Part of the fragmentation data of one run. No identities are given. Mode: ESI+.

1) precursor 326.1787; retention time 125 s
{"mz": [280.1652, 281.1691, 110.0708, 265.1563, 253.1532, 109.0752, 156.0746, 282.1734, 212.0613, 262.1536, 147.1158, 122.0680, 140.9970, 176.0446],
 "height": [100.0, 13.1, 8.0, 7.4, 6.5, 4.2, 4.0, 4.0, 2.8, 2.7, 2.5, 2.4, 2.4, 2.4]}

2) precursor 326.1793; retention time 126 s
{"mz": [280.1646, 281.1678, 282.1802, 265.1528, 253.1559, 110.0690, 308.1600, 156.0752, 124.0886, 153.0716, 285.2776, 93.0425, 266.1695, 275.1024],
 "height": [100.0, 20.4, 13.0, 7.5, 6.5, 6.4, 4.9, 4.1, 3.9, 3.9, 3.8, 3.2, 2.9, 2.9]}

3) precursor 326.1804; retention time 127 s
{"mz": [280.1640, 281.1670, 110.0718, 209.0836, 168.0951, 309.1407, 307.1302, 282.1780, 285.2754, 157.0793, 219.1064, 95.0609, 165.1179, 310.2130],
 "height": [100.0, 18.5, 10.6, 7.7, 5.3, 4.8, 4.6, 4.0, 4.0, 3.5, 3.4, 3.2, 3.2, 3.2]}

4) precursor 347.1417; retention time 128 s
{"mz": [185.0804, 110.0361, 153.0566, 154.0629, 95.0117, 125.0601, 313.0968, 186.0817, 139.0402, 123.0438, 193.0452, 125.8825, 120.0552, 301.1071],
 "height": [100.0, 22.9, 22.1, 20.0, 16.8, 16.1, 15.4, 13.2, 12.1, 11.1, 11.1, 10.4, 10.0, 10.0]}

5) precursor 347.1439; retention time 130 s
{"mz": [185.0805, 153.0546, 125.0588, 186.0825, 139.0381, 127.0392, 187.1081, 197.0945, 99.0444, 154.0596, 110.0376, 327.1990, 291.1639, 337.0260],
 "height": [100.0, 20.9, 19.3, 19.1, 18.8, 7.8, 7.8, 7.0, 6.7, 6.0, 5.4, 5.4, 5.2, 5.1]}

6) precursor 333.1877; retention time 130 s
{"mz": [149.0595, 137.0593, 315.1211, 167.0703, 105.0345, 205.0956, 150.0633, 288.1082, 303.1180, 115.0880, 201.1190, 211.0855, 239.0818, 148.9010],
 "height": [100.0, 38.0, 17.8, 17.1, 14.5, 13.4, 10.9, 8.3, 8.0, 7.8, 7.5, 7.5, 7.5, 7.2]}

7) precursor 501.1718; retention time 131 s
{"mz": [241.1431, 387.1831, 441.2901, 497.7317, 181.0516, 429.4495, 493.9372, 237.0937, 451.0593, 283.1554, 125.0598, 172.0990, 220.9492, 291.0485],
 "height": [100.0, 60.9, 56.3, 51.6, 50.0, 50.0, 45.3, 42.2, 42.2, 39.1, 37.5, 37.5, 37.5, 37.5]}

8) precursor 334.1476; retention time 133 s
{"mz": [149.0604, 167.0700, 137.0591, 188.0699, 205.0960, 105.0348, 255.0982, 150.0620, 189.0724, 122.0349, 163.0801, 118.0678, 289.1282, 147.0578],
 "height": [100.0, 57.8, 30.6, 23.1, 22.0, 16.4, 14.9, 13.8, 13.8, 12.3, 11.6, 10.8, 10.8, 10.4]}

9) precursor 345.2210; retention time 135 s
{"mz": [163.0764, 185.0800, 105.0329, 153.0549, 214.1187, 246.1411, 125.0579, 345.2160, 327.1971, 139.0390, 211.0771, 110.0371, 164.0770, 328.1876],
 "height": [100.0, 87.6, 51.8, 36.5, 34.4, 29.8, 21.3, 19.5, 18.4, 17.7, 14.9, 14.5, 14.2, 14.2]}

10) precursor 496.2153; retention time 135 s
{"mz": [185.0800, 209.0798, 186.0831, 227.0926, 317.1264, 299.1134, 133.0504, 178.0632, 347.1338, 251.1299, 281.0995, 311.1159, 194.0618, 153.0543],
 "height": [100.0, 48.3, 27.4, 22.0, 21.5, 21.2, 18.4, 17.8, 16.4, 15.0, 14.4, 13.8, 12.1, 11.3]}

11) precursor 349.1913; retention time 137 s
{"mz": [211.0756, 296.1384, 131.0499, 224.1319, 116.0306, 154.0596, 209.0806, 337.1061, 144.0759, 177.0220, 155.0806, 163.0446, 165.0693, 166.0876],
 "height": [100.0, 92.9, 69.1, 66.7, 64.3, 64.3, 64.3, 61.9, 59.5, 57.1, 54.8, 54.8, 54.8, 54.8]}

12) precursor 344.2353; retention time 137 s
{"mz": [163.0741, 327.1982, 105.0340, 133.0867, 164.0786, 328.2018, 187.1078, 327.7169, 106.0371, 193.0964, 264.0938, 163.0319, 289.1011, 225.0587],
 "height": [100.0, 64.8, 37.9, 20.4, 19.5, 18.9, 11.8, 10.9, 9.8, 9.8, 8.6, 8.3, 8.0, 7.7]}

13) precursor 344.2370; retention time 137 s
{"mz": [163.0751, 105.0328, 164.0790, 327.2023, 133.0861, 328.2059, 177.1117, 325.0982, 106.0377, 187.1050, 326.1674, 187.1461, 293.1180, 143.0967],
 "height": [100.0, 25.1, 22.9, 22.2, 22.0, 11.6, 11.5, 8.5, 7.0, 6.8, 6.5, 6.3, 6.3, 6.1]}

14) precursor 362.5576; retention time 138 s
{"mz": [163.0741, 360.2072, 164.0818, 344.1809, 105.0342, 343.1524, 360.1743, 143.1164, 102.0778, 165.0851, 187.0302, 254.9935, 138.0611, 129.1065],
 "height": [100.0, 35.6, 30.0, 22.4, 20.4, 20.4, 16.8, 12.8, 12.0, 11.6, 11.6, 11.6, 10.8, 10.0]}

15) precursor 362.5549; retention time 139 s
{"mz": [163.0749, 105.0318, 343.1552, 201.1162, 344.1631, 164.0793, 301.1415, 171.1326, 243.0519, 238.1173, 342.2084, 191.0681, 239.0731, 345.1266],
 "height": [100.0, 46.9, 31.5, 17.4, 14.5, 14.1, 14.1, 12.5, 11.6, 11.2, 11.2, 10.8, 10.8, 10.8]}

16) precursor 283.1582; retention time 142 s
{"mz": [281.1376, 265.1392, 281.0947, 139.1120, 172.0625, 249.1456, 251.0839, 105.0318, 120.0812, 241.0198, 177.1092, 264.0646, 225.1057, 229.1427],
 "height": [100.0, 43.9, 31.2, 29.5, 27.2, 27.2, 23.7, 23.1, 21.4, 17.9, 17.3, 17.3, 16.8, 16.2]}

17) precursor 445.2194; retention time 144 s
{"mz": [265.1426, 247.1306, 266.1458, 110.0707, 145.1007, 193.0844, 158.0761, 219.0244, 150.0629, 314.0753, 443.2606, 346.1800, 239.0262, 297.1554],
 "height": [100.0, 15.8, 15.2, 13.7, 12.7, 12.7, 12.1, 10.6, 9.0, 9.0, 9.0, 8.7, 8.4, 8.4]}

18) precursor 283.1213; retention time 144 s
{"mz": [281.1369, 247.2399, 166.0850, 247.1473, 265.1383, 147.1060, 201.0851, 206.0669, 266.1506, 113.0598, 115.0794, 209.1093, 275.1253, 224.1170],
 "height": [100.0, 35.0, 30.6, 25.0, 25.0, 16.2, 16.2, 16.2, 16.2, 15.6, 15.6, 15.6, 15.6, 15.0]}

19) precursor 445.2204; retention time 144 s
{"mz": [265.1447, 247.1316, 266.1450, 147.0782, 153.0862, 363.1686, 248.1325, 283.1635, 217.1235, 105.0359, 277.0845, 121.0813, 158.0758, 268.1939],
 "height": [100.0, 28.7, 15.9, 14.2, 14.2, 14.2, 13.5, 12.8, 9.7, 9.3, 9.3, 9.0, 9.0, 9.0]}

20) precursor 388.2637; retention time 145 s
{"mz": [371.2294, 133.0857, 177.1103, 372.2291, 265.1619, 178.1162, 248.0777, 327.2027, 110.0725, 201.9912, 260.0829, 153.0961, 327.1447, 373.2424],
 "height": [100.0, 33.3, 23.4, 14.5, 10.1, 9.5, 9.5, 8.8, 6.8, 6.6, 6.6, 6.4, 6.4, 6.4]}

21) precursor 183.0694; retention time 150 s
{"mz": [123.0446, 155.0690, 140.0470, 183.0657, 95.0493, 97.9678, 124.0459, 141.9761, 97.0281, 181.0494, 137.0559, 141.0512, 167.1078, 141.9580],
 "height": [100.0, 89.2, 66.7, 48.3, 25.2, 19.4, 19.1, 15.7, 15.1, 13.8, 12.3, 11.1, 11.1, 9.5]}

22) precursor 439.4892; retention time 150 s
{"mz": [437.2346, 423.2006, 265.1110, 435.4864, 270.1219, 121.0441, 306.0681, 380.7076, 434.9843, 357.1010, 207.0728, 420.2647, 430.4759, 435.2043],
 "height": [100.0, 12.7, 9.0, 8.4, 8.1, 7.8, 7.8, 7.8, 7.8, 7.2, 6.9, 6.9, 6.9, 6.9]}

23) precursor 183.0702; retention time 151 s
{"mz": [123.0438, 155.0694, 140.0468, 183.0670, 95.0475, 124.0499, 181.0533, 153.0549, 165.0890, 121.1047, 156.0735, 127.0396, 125.0219, 141.9601],
 "height": [100.0, 51.3, 24.6, 22.4, 15.7, 12.2, 11.6, 10.4, 9.4, 9.2, 9.0, 8.8, 8.1, 7.9]}

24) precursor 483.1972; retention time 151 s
{"mz": [481.2646, 315.1202, 137.0609, 297.1147, 441.7747, 316.1156, 116.0691, 150.0776, 332.1159, 212.1017, 380.1414, 120.0831, 159.0953, 169.0709],
 "height": [100.0, 70.6, 28.7, 25.2, 21.7, 21.0, 20.3, 20.3, 20.3, 18.9, 18.9, 18.2, 18.2, 18.2]}

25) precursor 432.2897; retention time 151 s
{"mz": [415.2529, 416.2539, 177.1077, 327.1925, 133.0854, 229.1157, 283.1730, 221.1348, 403.1430, 371.2266, 407.2256, 193.0604, 258.1270, 316.9753],
 "height": [100.0, 23.7, 21.1, 20.3, 20.0, 10.7, 10.1, 9.3, 8.7, 8.2, 7.9, 7.6, 7.6, 7.6]}

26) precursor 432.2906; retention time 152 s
{"mz": [415.2524, 133.0854, 416.2546, 177.1098, 221.1360, 309.1876, 327.1981, 403.1402, 417.2722, 239.1450, 269.8181, 430.2260, 222.1418, 371.2266],
 "height": [100.0, 55.7, 39.2, 23.9, 12.3, 10.6, 9.9, 9.1, 8.9, 8.6, 7.9, 7.6, 7.4, 7.4]}

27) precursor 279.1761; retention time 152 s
{"mz": [120.0808, 121.0829, 166.0869, 104.0560, 103.0535, 263.1382, 277.1230, 139.1121, 231.1124, 255.1299, 237.0905, 211.0840, 206.0755, 261.1570],
 "height": [100.0, 20.9, 20.9, 15.3, 14.9, 13.7, 10.1, 9.8, 9.1, 8.6, 8.4, 8.2, 7.4, 7.0]}

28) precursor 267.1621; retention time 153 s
{"mz": [249.1116, 265.1438, 265.1050, 249.1454, 207.1010, 93.0688, 250.1142, 231.1221, 145.0681, 206.0356, 213.1112, 222.1182, 230.1372, 202.1383],
 "height": [100.0, 67.4, 38.5, 29.4, 27.3, 22.5, 20.8, 17.6, 15.0, 15.0, 15.0, 14.4, 14.4, 13.9]}

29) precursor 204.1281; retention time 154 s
{"mz": [158.1173, 202.1799, 143.1059, 132.1026, 159.1175, 123.1137, 143.1299, 182.1138, 192.9804, 161.0565, 171.0520, 148.0844, 183.1134, 105.0767],
 "height": [100.0, 16.2, 12.5, 11.7, 8.0, 7.7, 4.2, 4.2, 4.2, 4.0, 4.0, 3.9, 3.9, 3.7]}

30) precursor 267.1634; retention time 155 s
{"mz": [249.1119, 265.1436, 231.1235, 247.1381, 145.0728, 189.0861, 207.0982, 251.1186, 129.0680, 181.0821, 187.1117, 117.0459, 155.0483, 166.1209],
 "height": [100.0, 80.7, 22.9, 22.9, 22.3, 22.3, 22.3, 21.7, 21.1, 20.5, 20.5, 18.7, 16.9, 16.3]}

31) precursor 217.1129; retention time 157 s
{"mz": [173.0807, 155.0699, 111.0440, 199.0948, 174.0865, 156.0712, 129.0531, 137.0943, 157.0852, 189.0854, 150.0337, 124.0433, 89.0615, 111.0752],
 "height": [100.0, 67.7, 43.4, 20.6, 19.5, 18.1, 16.5, 6.9, 5.5, 5.5, 5.3, 5.0, 4.8, 4.8]}

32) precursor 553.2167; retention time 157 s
{"mz": [337.1016, 338.1103, 181.0510, 110.0734, 309.1323, 339.1043, 475.3082, 239.0812, 467.1761, 390.9049, 426.1592, 119.0507, 150.9851, 145.0537],
 "height": [100.0, 17.9, 10.4, 9.7, 9.7, 8.7, 8.0, 7.5, 7.5, 7.2, 7.2, 7.0, 7.0, 6.8]}

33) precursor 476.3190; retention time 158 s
{"mz": [459.2806, 261.1106, 177.1107, 133.0845, 460.2823, 205.1489, 461.2820, 265.1793, 371.2242, 262.1065, 239.0885, 279.1331, 141.0726, 134.0848],
 "height": [100.0, 33.8, 30.2, 27.0, 24.1, 16.2, 14.7, 12.2, 11.9, 11.5, 11.2, 11.2, 10.8, 10.4]}

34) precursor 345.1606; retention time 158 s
{"mz": [163.0757, 105.0330, 185.1625, 164.0780, 245.1785, 181.0486, 199.1795, 211.0783, 291.1045, 173.0932, 229.0797, 106.0348, 236.0771, 212.0786],
 "height": [100.0, 67.7, 38.2, 24.6, 21.9, 21.5, 15.3, 14.9, 13.5, 13.2, 13.2, 12.8, 12.5, 12.2]}

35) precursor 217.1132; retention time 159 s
{"mz": [173.0809, 155.0701, 111.0438, 199.0961, 174.0845, 129.0550, 156.0742, 101.0601, 155.0472, 112.0479, 113.0611, 127.0730],
 "height": [100.0, 58.7, 32.9, 12.8, 9.6, 5.2, 4.5, 4.0, 2.8, 2.7, 2.6, 2.5]}

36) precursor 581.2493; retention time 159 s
{"mz": [365.1338, 337.1066, 366.1404, 239.0893, 417.1548, 267.1559, 579.2090, 265.1433, 418.1534, 129.0997, 168.0704, 286.1355, 351.1890, 477.1656],
 "height": [100.0, 20.1, 17.8, 15.8, 13.7, 11.8, 11.8, 7.9, 7.1, 7.0, 6.6, 5.8, 5.8, 5.8]}

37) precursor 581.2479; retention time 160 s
{"mz": [365.1362, 366.1383, 167.0698, 239.0887, 267.1205, 337.1019, 310.1797, 417.1510, 367.1392, 172.0755, 347.1353, 557.2823, 287.0593, 527.2667],
 "height": [100.0, 16.7, 11.2, 9.5, 8.5, 7.8, 7.4, 7.0, 6.8, 6.6, 6.3, 5.9, 5.5, 5.5]}

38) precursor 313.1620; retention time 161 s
{"mz": [120.0804, 149.0597, 105.0330, 166.0840, 151.0388, 236.0893, 150.0615, 295.1382, 202.0902, 152.0412, 169.0482, 279.1363, 271.2604, 313.1584],
 "height": [100.0, 79.1, 38.5, 28.2, 26.8, 17.7, 17.4, 15.6, 12.6, 11.8, 11.8, 11.5, 11.2, 11.2]}

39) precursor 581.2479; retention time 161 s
{"mz": [365.1361, 366.1376, 267.1534, 239.0877, 579.2117, 233.1240, 337.1034, 339.1379, 265.1005, 417.1523, 234.1208, 167.0792, 404.1636, 573.5989],
 "height": [100.0, 25.5, 16.3, 12.5, 11.1, 9.1, 8.2, 8.2, 7.6, 7.6, 7.0, 6.6, 6.4, 6.4]}

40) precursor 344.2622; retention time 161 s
{"mz": [163.0754, 185.1655, 105.0339, 181.0513, 236.0804, 164.0822, 173.0922, 213.1592, 214.1577, 211.1381, 231.1366, 197.1291, 301.0609, 295.1811],
 "height": [100.0, 39.5, 36.6, 34.4, 31.2, 19.6, 17.9, 15.6, 12.5, 11.9, 10.8, 9.7, 9.4, 8.2]}

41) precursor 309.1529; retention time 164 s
{"mz": [307.1525, 291.1473, 165.0642, 181.0501, 201.1162, 206.0527, 110.9743, 253.1456, 286.0697, 218.0780, 229.1850, 263.1672, 307.2451, 120.0595],
 "height": [100.0, 40.0, 27.4, 27.4, 21.5, 21.5, 20.0, 20.0, 20.0, 19.3, 19.3, 19.3, 19.3, 18.5]}

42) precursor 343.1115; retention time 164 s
{"mz": [181.0499, 163.0750, 105.0333, 325.0905, 341.1930, 199.0590, 213.1612, 182.0536, 185.1619, 153.0887, 138.0336, 164.0776, 125.0272, 326.0882],
 "height": [100.0, 92.7, 23.5, 19.1, 13.7, 13.0, 8.7, 8.3, 7.2, 7.0, 6.7, 6.7, 6.4, 5.9]}

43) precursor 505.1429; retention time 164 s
{"mz": [337.1010, 133.0844, 105.0319, 267.1584, 132.0991, 185.0914, 148.0602, 242.0764, 159.0828, 177.1128, 285.0953, 265.1396, 261.1391, 282.1017],
 "height": [100.0, 88.4, 81.4, 69.8, 67.5, 67.5, 62.8, 62.8, 60.5, 60.5, 60.5, 58.2, 55.8, 55.8]}

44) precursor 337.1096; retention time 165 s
{"mz": [337.1055, 239.0910, 181.0571, 307.1440, 232.0627, 115.9578, 140.0424, 169.0514, 193.0467, 335.1432, 109.0639, 117.0696, 120.0791, 123.1203],
 "height": [100.0, 11.1, 9.9, 8.7, 8.4, 7.5, 7.5, 7.5, 7.5, 7.5, 7.2, 7.2, 7.2, 6.9]}

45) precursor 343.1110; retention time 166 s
{"mz": [163.0756, 181.0493, 213.1594, 105.0332, 185.1639, 182.0526, 325.0921, 199.0600, 164.0781, 341.1923, 186.1687, 183.1151, 132.1021, 207.1043],
 "height": [100.0, 89.0, 27.9, 27.7, 23.9, 21.2, 17.9, 16.9, 16.5, 15.5, 6.5, 6.3, 6.0, 6.0]}

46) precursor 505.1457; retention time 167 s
{"mz": [265.1371, 181.0466, 261.1091, 213.1862, 399.7328, 134.1052, 137.0902, 311.0839, 136.0777, 233.1847, 247.0922, 261.0737, 387.1125, 174.0766],
 "height": [100.0, 70.3, 70.3, 50.0, 48.4, 43.8, 42.2, 42.2, 39.1, 39.1, 39.1, 39.1, 39.1, 37.5]}

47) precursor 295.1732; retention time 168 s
{"mz": [139.0495, 293.1389, 121.0380, 209.1187, 157.1242, 133.0626, 275.1286, 237.2222, 140.0525, 257.2472, 151.0380, 214.0791, 107.0445, 147.1138],
 "height": [100.0, 32.8, 31.3, 22.0, 18.9, 16.2, 15.8, 14.7, 14.3, 14.3, 13.9, 12.0, 11.2, 11.2]}

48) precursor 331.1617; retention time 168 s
{"mz": [149.0597, 285.1155, 105.0334, 150.0629, 287.1289, 271.1450, 200.1361, 313.1365, 211.0747, 277.0515, 91.0560, 122.0403, 303.1669, 149.0902],
 "height": [100.0, 19.3, 18.0, 17.3, 14.7, 11.8, 11.4, 11.1, 10.1, 10.1, 9.8, 9.5, 9.1, 8.5]}

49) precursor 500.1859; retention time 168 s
{"mz": [181.0497, 343.1030, 199.0571, 283.1492, 344.0979, 182.0521, 278.1414, 161.0601, 423.1352, 270.0598, 470.6897, 347.1150, 137.0932, 457.2755],
 "height": [100.0, 23.0, 22.2, 17.7, 9.9, 8.8, 8.3, 7.6, 7.3, 7.1, 7.1, 6.8, 6.6, 6.3]}

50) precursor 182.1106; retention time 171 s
{"mz": [163.1330, 164.1359, 107.0692, 154.0733, 129.0207, 145.0182, 141.9611, 113.0239],
 "height": [100.0, 13.3, 12.5, 4.3, 3.0, 2.6, 2.3, 2.0]}

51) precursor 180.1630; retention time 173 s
{"mz": [163.1331, 154.0748, 107.0700, 126.0461, 145.0174, 128.0571, 101.0417, 175.0655, 163.0259, 161.0605, 101.0964, 131.0384, 164.1389, 125.0339],
 "height": [100.0, 58.3, 41.4, 20.3, 18.6, 18.1, 14.4, 12.4, 11.9, 10.7, 10.2, 9.4, 9.4, 8.2]}

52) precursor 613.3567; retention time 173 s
{"mz": [267.1559, 165.0182, 181.0434, 464.2625, 175.0670, 205.0862, 244.0945, 393.1252, 199.0530, 294.1264, 379.0644, 536.1293, 553.3042, 455.2821],
 "height": [100.0, 90.0, 90.0, 90.0, 86.7, 86.7, 86.7, 86.7, 83.3, 83.3, 83.3, 83.3, 83.3, 80.0]}

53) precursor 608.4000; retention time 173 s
{"mz": [267.1569, 365.1346, 591.3575, 268.1568, 606.3278, 133.0880, 593.3541, 245.0915, 316.1332, 177.1146, 366.1387, 309.1397, 295.1606, 361.0762],
 "height": [100.0, 33.9, 32.9, 20.6, 15.2, 14.2, 13.3, 13.0, 13.0, 12.7, 11.7, 10.4, 10.1, 9.8]}

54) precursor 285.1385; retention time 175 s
{"mz": [283.1148, 247.0819, 249.1531, 264.0873, 182.1030, 268.1809, 99.0430, 205.1155, 165.0616, 249.1029, 268.1223, 127.0743, 149.0611, 265.2518],
 "height": [100.0, 27.9, 23.6, 20.0, 19.3, 19.3, 18.6, 18.6, 17.9, 17.9, 17.9, 16.4, 16.4, 16.4]}

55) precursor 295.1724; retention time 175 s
{"mz": [139.0487, 177.0643, 121.0375, 209.0949, 163.0775, 121.0988, 219.1057, 247.0847, 105.0318, 125.0561, 131.0499, 191.1395, 210.1198, 225.0944],
 "height": [100.0, 65.2, 55.1, 40.6, 39.1, 36.2, 34.8, 34.8, 31.9, 31.9, 31.9, 31.9, 31.9, 31.9]}

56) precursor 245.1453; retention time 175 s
{"mz": [198.1820, 125.0962, 171.1015, 227.1298, 189.1116, 219.0925, 107.0854, 97.0997, 143.1060, 126.1005, 185.0627, 172.1013, 211.0517, 91.0521],
 "height": [100.0, 98.5, 86.3, 68.7, 68.0, 45.0, 29.8, 29.0, 28.3, 27.5, 23.7, 22.9, 21.4, 20.6]}

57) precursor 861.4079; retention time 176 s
{"mz": [309.1437, 120.0827, 847.1351, 824.8657, 836.1772, 857.3935, 578.1915, 332.7102, 768.5865, 838.1736, 850.3699, 851.6750, 476.1970, 811.0129],
 "height": [100.0, 52.0, 48.0, 44.0, 42.7, 42.7, 40.0, 38.7, 37.3, 37.3, 37.3, 37.3, 36.0, 36.0]}

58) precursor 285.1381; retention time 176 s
{"mz": [283.1121, 209.1121, 251.1248, 199.1526, 247.0939, 117.0265, 151.0730, 160.0723, 176.0813, 189.0860, 221.1559, 100.9897, 129.0905, 135.0820],
 "height": [100.0, 31.8, 24.0, 20.9, 20.9, 20.2, 20.2, 20.2, 20.2, 20.2, 20.2, 19.4, 19.4, 19.4]}

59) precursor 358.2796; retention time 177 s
{"mz": [199.1803, 227.1745, 163.0746, 200.1817, 245.1859, 105.0322, 228.1797, 292.1212, 120.0812, 323.2058, 356.2796, 246.1872, 164.0780, 356.2297],
 "height": [100.0, 55.1, 54.2, 22.6, 17.9, 11.3, 10.2, 8.7, 7.0, 7.0, 7.0, 6.2, 6.0, 6.0]}

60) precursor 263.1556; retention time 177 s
{"mz": [245.1379, 171.1014, 227.1261, 125.0948, 189.1117, 209.1561, 261.1113, 127.1146, 227.1616, 228.1299, 210.1554, 246.1897, 107.0507, 217.0461],
 "height": [100.0, 55.4, 49.1, 44.2, 41.7, 33.3, 29.8, 24.6, 21.1, 14.0, 12.6, 10.2, 9.5, 9.5]}

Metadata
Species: Homo sapiens
Mass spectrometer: maXis
Sample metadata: material: skin swab
Title: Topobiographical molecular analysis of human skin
